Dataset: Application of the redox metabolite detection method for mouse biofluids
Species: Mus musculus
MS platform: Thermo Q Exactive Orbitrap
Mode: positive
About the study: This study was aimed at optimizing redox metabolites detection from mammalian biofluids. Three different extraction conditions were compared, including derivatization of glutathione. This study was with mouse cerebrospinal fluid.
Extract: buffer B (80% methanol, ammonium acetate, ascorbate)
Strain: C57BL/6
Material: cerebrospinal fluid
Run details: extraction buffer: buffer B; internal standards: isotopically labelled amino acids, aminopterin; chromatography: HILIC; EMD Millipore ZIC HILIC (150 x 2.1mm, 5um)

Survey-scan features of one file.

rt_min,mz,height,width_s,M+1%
8.33,175.119,2.8e4,15,-
8.33,477.397,2.7e4,27,-
8.33,224.185,2.2e4,12,-
8.33,139.087,2.1e4,12,-
8.33,686.200,2.1e4,15,-
8.33,126.055,2.0e4,21,-
8.35,322.258,2.8e4,39,-
8.35,212.164,2.6e4,17,-
8.35,188.129,2.5e4,21,-
8.35,296.925,2.5e4,18,-
8.35,376.060,2.4e4,12,-
8.35,220.177,2.2e4,20,-
8.35,183.038,2.2e4,15,-
8.35,155.081,2.2e4,17,-
8.35,79.021,2.1e4,21,-
8.35,406.132,2.0e4,24,-
8.35,378.357,2.0e4,24,-
8.35,288.253,1.7e4,23,-
8.38,203.223,2.4e4,44,-
8.38,305.303,2.2e4,12,-
8.38,240.180,2.1e4,15,-
8.38,262.143,1.7e4,9,-
8.38,166.086,1.7e4,9,-
8.40,139.018,7.8e4,8,-
8.40,612.181,3.8e4,93,-
8.40,185.127,3.7e4,17,-
8.40,230.175,3.0e4,78,-
8.40,212.055,2.8e4,14,-
8.40,240.033,2.7e4,15,-
8.40,162.099,2.4e4,29,-
8.40,180.159,2.2e4,12,-
8.40,158.190,1.9e4,12,-
8.43,202.990,4.9e4,12,-
8.43,216.050,2.7e4,9,-
8.43,214.984,2.4e4,20,-
8.43,336.105,2.4e4,14,-
8.43,127.050,2.3e4,24,-
8.43,142.969,2.1e4,9,-
8.43,118.123,1.9e4,17,-
8.43,88.112,1.9e4,12,-
8.45,233.063,5.3e4,27,-
8.45,122.060,2.8e4,29,-
8.45,312.362,2.5e4,26,-
8.45,236.059,2.5e4,9,-
8.45,126.103,2.3e4,12,-
8.45,338.341,2.0e4,23,-
8.45,203.143,2.0e4,27,-
8.48,372.318,1.6e4,21,-
8.50,248.112,5.7e4,14,-
8.53,153.102,1.9e4,18,-
8.53,120.044,1.9e4,20,-
8.56,201.087,2.1e4,9,-
8.56,118.065,2.1e4,14,-
8.56,127.075,1.8e4,21,-
8.58,214.032,6.4e4,41,-
8.58,279.047,3.8e4,20,-
8.58,355.171,3.1e4,8,-
8.58,355.054,3.1e4,11,-
8.58,236.113,2.7e4,54,-
8.58,404.235,2.7e4,29,-
8.58,279.180,2.5e4,14,-
8.58,239.128,2.2e4,9,-
8.58,537.355,2.2e4,30,-
8.58,239.102,2.0e4,20,-
8.58,256.175,2.0e4,26,-
8.58,220.177,2.0e4,11,-
8.58,124.112,2.0e4,18,-
8.61,396.051,4.9e4,18,-
8.61,208.133,3.2e4,68,-
8.61,464.143,2.8e4,98,-
8.61,448.349,2.2e4,18,-
8.63,164.029,7.8e4,18,-
8.63,186.160,7.2e4,81,-
8.66,236.072,5.0e4,26,-
8.66,549.412,5.0e4,35,-
8.66,191.103,4.6e4,15,-
8.66,100.024,2.8e4,39,-
8.66,665.464,2.7e4,11,-
8.66,270.217,2.6e4,21,-
8.66,91.054,2.6e4,33,-
8.66,483.408,2.2e4,15,-
8.66,600.467,2.0e4,12,-
8.68,74.060,7.9e4,20,-
8.68,140.082,2.4e4,11,-
8.71,351.158,6.8e4,12,-
8.71,107.065,6.7e4,15,-
8.71,78.067,6.4e4,14,-
8.71,169.040,5.6e4,15,-
8.71,159.014,5.0e4,15,-
8.71,425.287,3.7e4,47,-
8.71,107.070,3.3e4,45,-
8.71,169.170,2.5e4,42,-
8.71,196.105,2.3e4,9,-
8.73,275.087,6.8e4,20,-
8.73,202.068,5.6e4,33,-
8.73,494.353,3.1e4,29,-
8.73,187.035,2.6e4,12,-
8.73,206.027,2.4e4,21,-
8.73,118.123,2.0e4,12,-
8.73,141.066,1.9e4,30,-
8.76,216.066,5.7e4,23,-
8.76,125.038,4.2e4,47,-
8.76,457.158,3.9e4,26,-
8.76,186.983,2.8e4,17,-
8.76,291.253,2.3e4,17,-
8.76,74.113,2.2e4,15,-
8.78,557.246,6.5e4,35,-
8.78,167.092,6.0e4,20,-
8.78,165.081,5.1e4,20,-
8.78,316.188,5.0e4,24,-
8.78,117.076,3.9e4,18,-
8.78,297.069,3.7e4,11,-
8.78,230.999,3.7e4,14,-
8.78,413.266,3.4e4,29,-
8.78,238.180,3.3e4,9,-
8.78,202.080,3.0e4,18,-
8.78,358.201,2.9e4,30,-
8.78,405.299,2.9e4,15,-
8.78,117.082,2.7e4,6,-
8.78,277.179,2.6e4,24,-
8.78,223.064,2.5e4,29,-
8.78,221.074,2.4e4,42,-
8.81,186.067,7.4e4,14,-
8.81,209.052,5.3e4,11,-
8.81,332.005,2.9e4,24,-
8.81,217.107,2.5e4,32,-
8.81,210.112,2.2e4,11,-
8.83,132.066,6.2e4,24,-
8.83,165.095,5.5e4,6,-
8.83,144.927,4.8e4,14,-
8.83,186.073,4.0e4,14,-
8.83,111.117,3.0e4,30,-
8.83,188.129,2.8e4,35,-
8.86,235.080,8.7e4,27,-
8.86,165.001,7.4e4,29,-
8.86,203.044,6.8e4,20,-
8.86,181.028,5.6e4,33,-
8.86,193.095,5.2e4,27,-
8.86,186.185,3.2e4,115,-
8.86,157.074,2.7e4,21,-
8.86,293.174,2.7e4,20,-
8.86,194.154,2.3e4,45,-
8.88,213.048,7.0e4,18,-
8.88,222.112,4.7e4,111,-
8.88,170.032,4.1e4,8,-
8.88,222.005,3.9e4,20,-
8.88,245.082,3.8e4,29,-
8.88,140.118,3.7e4,287,-
8.88,191.066,3.4e4,23,-
8.88,239.127,3.4e4,15,-
8.88,142.035,3.3e4,26,-
8.88,143.107,3.3e4,280,-
8.88,404.235,3.3e4,8,-
8.88,752.513,3.0e4,23,-
8.88,111.055,3.0e4,53,-
8.88,452.394,2.9e4,39,-
8.88,202.960,2.9e4,21,-
8.88,219.018,2.5e4,9,-
8.88,208.191,2.1e4,11,-
8.91,154.134,7.0e4,75,-
8.91,106.086,5.8e4,38,-
8.91,232.042,5.5e4,33,-
8.91,184.045,4.9e4,23,-
8.91,146.165,4.4e4,47,-
8.91,133.083,4.4e4,18,-
8.91,335.094,3.6e4,21,-
8.91,98.975,3.4e4,9,-
8.91,406.985,2.8e4,24,-
8.91,221.063,2.7e4,23,-
8.91,183.102,2.6e4,96,-
8.91,279.180,2.2e4,15,-
8.93,232.169,4.5e4,476,-
8.93,115.075,3.0e4,98,-
8.93,399.080,2.8e4,17,-
8.96,261.120,8.7e4,32,-
8.96,132.037,8.0e4,9,-
8.96,132.085,8.0e4,9,-
8.96,132.118,7.5e4,12,-
8.96,143.019,3.6e4,18,-
8.96,339.059,3.2e4,20,-
8.96,306.300,3.0e4,11,-
8.96,247.226,2.9e4,62,-
8.96,127.112,2.6e4,20,-
8.96,109.101,2.5e4,14,-
8.98,113.071,7.8e4,12,-
8.98,390.105,7.7e4,12,-
8.98,385.003,6.7e4,18,-
8.98,141.138,6.6e4,35,-
8.98,124.024,5.1e4,29,-
8.98,412.033,4.4e4,11,-
8.98,588.446,3.8e4,41,-
8.98,621.438,3.6e4,65,-
8.98,159.100,3.3e4,12,-
8.98,477.397,3.0e4,35,-
8.98,270.315,2.9e4,20,-
8.98,275.946,2.9e4,9,-
8.98,221.003,2.9e4,8,-
8.98,170.117,2.8e4,15,-
8.98,72.056,2.8e4,14,-
8.98,115.050,2.7e4,12,-
8.98,287.221,2.6e4,74,-
8.98,326.378,2.5e4,20,-
9.01,406.028,7.5e4,17,-
9.01,495.075,6.3e4,11,-
9.01,386.146,5.9e4,18,-
9.01,403.014,4.5e4,33,-
9.01,323.000,4.4e4,23,-
9.03,586.091,7.3e4,9,-
9.03,132.117,7.0e4,6,-
9.03,86.060,6.1e4,137,-
9.03,434.028,5.0e4,15,-
9.03,139.112,4.3e4,376,-
9.03,140.107,2.8e4,18,-
9.03,293.195,2.6e4,21,-
9.03,180.159,2.6e4,8,-
9.03,200.201,2.5e4,15,-
9.06,126.103,6.7e4,48,-
9.06,140.002,5.9e4,35,-
9.06,156.149,5.6e4,35,-
9.06,431.383,4.8e4,15,-
9.06,187.993,4.7e4,20,-
9.06,471.104,4.6e4,14,-
9.06,476.321,4.4e4,35,-
9.06,168.138,4.2e4,27,-
9.06,533.387,2.9e4,33,-
9.06,383.092,2.7e4,15,-
9.06,162.099,2.3e4,14,-
9.08,148.004,7.1e4,18,-
9.08,358.979,6.0e4,45,-
9.08,615.021,5.5e4,11,-
9.08,144.065,5.1e4,44,-
9.08,348.070,4.9e4,9,-
9.08,378.979,4.9e4,15,-
9.08,460.008,4.7e4,9,-
9.08,142.134,4.6e4,56,-
9.08,417.039,4.4e4,69,-
9.08,128.018,4.3e4,15,-
9.08,273.009,4.3e4,14,-
9.08,253.179,4.1e4,89,-
9.08,143.118,4.1e4,32,-
9.08,169.122,4.0e4,116,-
9.08,125.096,3.5e4,38,-
9.08,206.067,3.4e4,96,-
9.08,314.146,3.1e4,77,-
9.08,172.141,3.0e4,78,-
9.08,251.070,2.7e4,65,-
9.08,224.185,2.6e4,11,-
9.08,445.119,2.5e4,11,-
9.08,191.111,2.2e4,15,-
9.11,147.030,8.4e4,12,-
9.11,247.956,6.5e4,18,-
9.11,456.949,5.1e4,15,-
9.11,265.179,4.9e4,80,-
9.11,131.118,4.9e4,50,-
9.11,177.054,4.7e4,27,-
9.11,535.264,4.4e4,32,-
9.11,301.074,4.2e4,30,-
9.11,304.113,4.2e4,8,-
9.11,180.102,3.5e4,11,-
9.11,332.999,3.3e4,68,-
9.11,118.068,2.9e4,33,-
9.11,462.957,2.9e4,11,-
9.11,74.079,2.8e4,108,-
9.11,144.175,2.7e4,39,-
9.11,556.441,2.6e4,42,-
9.11,404.235,2.6e4,11,-
9.13,198.097,6.8e4,33,-
9.13,147.065,4.9e4,18,-
9.13,349.109,4.5e4,15,-
9.13,234.148,3.5e4,45,-
9.13,112.039,3.1e4,23,-
9.13,587.972,2.7e4,8,-
9.16,356.057,7.1e4,12,-
9.16,149.083,5.0e4,15,-
9.16,308.018,4.0e4,13,-
9.16,101.060,3.7e4,69,-
9.16,123.080,2.9e4,39,-
9.18,378.039,8.0e4,16,-
9.18,609.027,7.6e4,7,-
9.18,365.086,7.6e4,15,-
9.18,292.041,7.2e4,18,-
9.18,316.054,7.0e4,12,-
9.18,338.036,6.9e4,10,-
9.18,98.984,5.8e4,23,-
9.18,130.060,4.2e4,15,-
9.21,101.107,8.3e4,47,-
9.21,221.110,4.6e4,41,-
9.21,421.321,4.2e4,233,-
9.21,226.097,3.7e4,35,-
9.21,198.112,3.4e4,18,-
9.21,169.086,3.4e4,59,-
9.21,372.034,2.9e4,12,-
9.21,287.221,2.6e4,54,-
9.21,85.052,2.5e4,10,-
9.23,315.115,8.2e4,15,-
9.23,394.016,6.9e4,17,-
9.23,488.300,6.7e4,95,-
9.23,150.027,5.8e4,65,-
9.23,505.147,5.2e4,9,-
9.23,499.143,4.6e4,9,-
9.23,357.282,4.5e4,80,-
9.23,126.066,3.5e4,106,-
9.23,138.091,3.4e4,66,-
9.23,99.055,3.4e4,77,-
9.23,238.180,3.4e4,69,-
9.23,612.181,3.1e4,66,-
9.23,153.102,2.9e4,18,-
9.26,226.159,4.2e4,54,-
9.26,562.067,3.8e4,12,-
9.26,308.279,3.4e4,60,-
9.26,360.977,3.2e4,77,-
9.26,178.131,3.2e4,61,-
9.26,74.113,2.6e4,84,-
9.28,521.125,5.5e4,9,-
9.28,146.092,5.4e4,15,-
9.28,193.058,5.0e4,11,-
9.28,267.076,3.8e4,12,-
9.28,189.123,3.7e4,24,-
9.28,457.157,3.3e4,11,-
9.28,211.169,3.0e4,51,-
9.28,124.041,3.0e4,87,-
9.28,122.060,2.7e4,20,-
9.28,181.122,2.6e4,69,-
9.31,170.055,7.0e4,14,-
9.31,229.235,3.9e4,447,-
9.31,527.142,3.7e4,6,-
9.31,400.021,3.5e4,11,-
9.31,135.080,3.3e4,127,-
9.31,252.123,2.9e4,87,-
9.31,388.393,2.1e4,27,-
9.33,415.042,7.8e4,77,-
9.33,192.044,7.4e4,18,-
9.33,150.128,5.7e4,174,-
9.33,249.030,5.5e4,6,-
9.33,512.415,5.5e4,21,-
9.33,266.042,4.9e4,12,-
9.33,261.144,4.8e4,15,-
9.33,225.016,4.6e4,15,-
9.33,231.033,3.8e4,11,-
9.33,203.223,3.6e4,85,-
9.33,685.202,3.4e4,41,-
9.33,177.025,3.0e4,8,-
9.33,220.182,3.0e4,35,-
9.33,476.321,2.8e4,50,-
9.33,120.089,2.6e4,6,-
9.33,355.284,2.3e4,11,-
9.33,185.117,2.3e4,53,-
9.33,202.144,2.0e4,11,-
9.33,181.170,1.9e4,47,-
9.36,365.105,5.3e4,17,-
9.36,75.093,4.9e4,47,-
9.36,133.061,4.5e4,14,-
9.36,184.108,3.2e4,32,-
9.36,155.043,3.0e4,8,-
9.36,381.073,2.8e4,6,-
9.36,275.258,2.6e4,9,-
9.36,326.146,2.6e4,15,-
9.36,115.075,2.0e4,12,-
9.38,256.092,6.3e4,14,-
9.38,253.014,5.5e4,11,-
9.38,278.124,5.0e4,32,-
9.38,112.076,2.2e4,14,-
9.38,230.175,2.0e4,39,-
9.43,223.063,2.3e4,44,-
9.46,136.112,2.2e4,9,-
9.46,103.955,1.8e4,9,-
9.48,234.917,6.0e4,17,-
9.48,173.153,2.1e4,12,-
9.48,317.149,1.8e4,11,-
9.51,153.127,2.3e4,20,-
9.51,294.122,1.7e4,17,-
9.53,384.114,4.2e4,14,-
9.53,137.046,2.5e4,41,-
9.53,170.118,2.5e4,14,-
9.53,300.201,2.2e4,24,-
9.53,180.102,2.1e4,15,-
9.56,213.048,5.2e4,23,-
9.56,244.933,3.4e4,60,-
9.56,268.190,1.7e4,11,-
9.58,322.910,3.5e4,36,-
9.58,206.067,3.0e4,44,-
9.58,217.107,2.1e4,27,-
9.58,157.122,2.0e4,33,-
9.58,210.112,1.9e4,15,-
9.58,193.159,1.7e4,18,-
9.61,493.350,4.0e4,75,-
9.61,138.055,2.8e4,21,-
9.61,183.102,2.7e4,35,-
9.61,404.236,1.8e4,11,-
9.61,231.159,1.7e4,12,-
9.63,249.095,7.2e4,14,-
9.63,557.246,6.2e4,41,-
9.63,173.201,5.5e4,88,-
9.63,113.071,5.5e4,9,-
9.63,160.181,5.4e4,72,-
9.63,521.381,5.0e4,36,-
9.63,125.107,4.8e4,118,-
9.63,181.008,4.7e4,24,-
9.63,189.994,3.4e4,14,-
9.63,124.112,3.2e4,74,-
